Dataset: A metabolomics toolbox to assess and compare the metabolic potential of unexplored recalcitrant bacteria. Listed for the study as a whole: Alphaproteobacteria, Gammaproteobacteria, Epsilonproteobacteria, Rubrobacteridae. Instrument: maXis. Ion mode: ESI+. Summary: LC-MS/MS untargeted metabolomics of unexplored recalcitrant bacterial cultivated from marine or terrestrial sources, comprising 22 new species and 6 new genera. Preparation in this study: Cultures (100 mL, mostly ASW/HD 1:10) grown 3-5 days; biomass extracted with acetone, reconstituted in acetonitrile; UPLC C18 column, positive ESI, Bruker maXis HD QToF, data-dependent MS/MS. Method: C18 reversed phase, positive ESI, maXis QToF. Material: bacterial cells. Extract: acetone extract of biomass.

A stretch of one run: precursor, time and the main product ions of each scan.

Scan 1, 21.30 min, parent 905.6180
    905.6172/100
    90.9768/3
    430.9138/3
    362.9260/2
    226.9517/2
    595.3315/2
    158.9646/1

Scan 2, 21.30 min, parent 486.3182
    486.3174/100
    311.2965/2
    226.9523/2
    216.9239/2

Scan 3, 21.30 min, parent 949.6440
    949.6431/100
    226.9529/2
    639.3553/1
    947.6182/1

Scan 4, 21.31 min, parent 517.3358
    517.3350/100
    311.2956/2
    486.3173/1
    514.9899/1
    515.3255/1

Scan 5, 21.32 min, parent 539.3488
    539.3487/100
    311.2950/2
    508.3287/1
    226.9518/1
    265.9644/1

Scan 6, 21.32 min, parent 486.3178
    486.3174/100
    226.9531/2
    216.9220/1
    311.2955/1

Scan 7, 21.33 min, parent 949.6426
    949.6448/100
    639.3574/2
    226.9518/2
    90.9776/1

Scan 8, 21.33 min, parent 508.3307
    508.3301/100
    311.2941/2
    337.3106/1

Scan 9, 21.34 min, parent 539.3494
    539.3481/100
    311.2959/3
    508.3282/2
    312.2979/1

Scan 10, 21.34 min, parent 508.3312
    508.3300/100
    311.2951/1
    337.3103/1

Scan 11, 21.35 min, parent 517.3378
    517.3351/100
    311.2952/2
    486.3172/1
    312.2988/1
    515.3234/1
    514.9858/1

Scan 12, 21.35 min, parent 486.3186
    486.3172/100
    216.9233/5
    226.9517/4
    90.9771/3

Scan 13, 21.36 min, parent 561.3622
    561.3610/100
    530.3444/3
    311.2949/2
    226.9514/1
    559.0186/1
    530.8439/1
    90.9766/1

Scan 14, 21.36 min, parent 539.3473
    539.3479/100
    311.2964/2
    508.3291/2
    90.9770/1
    200.9526/1
    312.2972/1

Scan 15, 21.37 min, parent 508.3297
    508.3297/100
    465.2984/1
    467.3482/1

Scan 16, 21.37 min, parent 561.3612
    561.3616/100
    530.3429/3
    311.2953/2
    530.8428/1
    559.0158/1
    312.2982/1
    226.9521/1

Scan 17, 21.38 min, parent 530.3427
    530.3429/100
    337.3115/2
    226.9524/1
    311.2949/1
    256.9625/1

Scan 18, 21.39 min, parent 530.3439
    530.3433/100
    337.3119/2
    226.9529/1
    311.2958/1
    256.9628/1

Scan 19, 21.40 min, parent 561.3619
    561.3615/100
    530.3428/3
    311.2949/2
    559.0140/1
    530.8463/1
    90.9767/1
    559.3469/1
    312.2975/1
    226.9513/1

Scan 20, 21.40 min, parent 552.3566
    552.3558/100
    337.3087/2
    517.3333/1
    311.2967/1
    549.8531/1

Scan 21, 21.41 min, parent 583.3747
    583.3752/100
    552.3568/7
    552.8586/3
    311.2958/3
    226.9520/2
    242.9259/2
    559.0175/1
    558.6827/1

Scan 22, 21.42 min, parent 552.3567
    552.3564/100
    549.8526/2
    550.3573/2
    337.3115/1
    550.6288/1

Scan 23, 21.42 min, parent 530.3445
    530.3427/100
    337.3097/1
    226.9515/1

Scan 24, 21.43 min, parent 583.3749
    583.3746/100
    552.3560/8
    552.8577/3
    311.2948/3
    226.9524/2
    242.9259/1
    558.6833/1
    553.3608/1
    559.3500/1
    559.0181/1

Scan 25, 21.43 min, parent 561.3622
    561.3613/100
    530.3425/5
    311.2949/3
    559.0164/2
    530.8447/1
    559.3486/1
    226.9510/1
    559.6832/1

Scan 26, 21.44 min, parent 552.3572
    552.3559/100
    549.8526/3
    337.3116/2
    550.3534/1
    311.2964/1

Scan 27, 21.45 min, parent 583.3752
    583.3748/100
    552.3556/8
    552.8561/3
    311.2951/3
    558.6809/1
    242.9252/1
    90.9765/1
    226.9514/1
    559.0167/1

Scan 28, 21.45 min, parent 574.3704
    574.3690/100
    571.8662/6
    572.3667/3
    539.3480/2
    311.2985/2

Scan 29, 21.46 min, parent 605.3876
    605.3876/100
    574.3688/10
    574.8720/6
    226.9513/3
    265.9621/2
    311.2953/2

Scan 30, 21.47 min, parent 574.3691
    574.3688/100
    571.8636/3
    572.3672/1
    337.3092/1
    226.9517/1
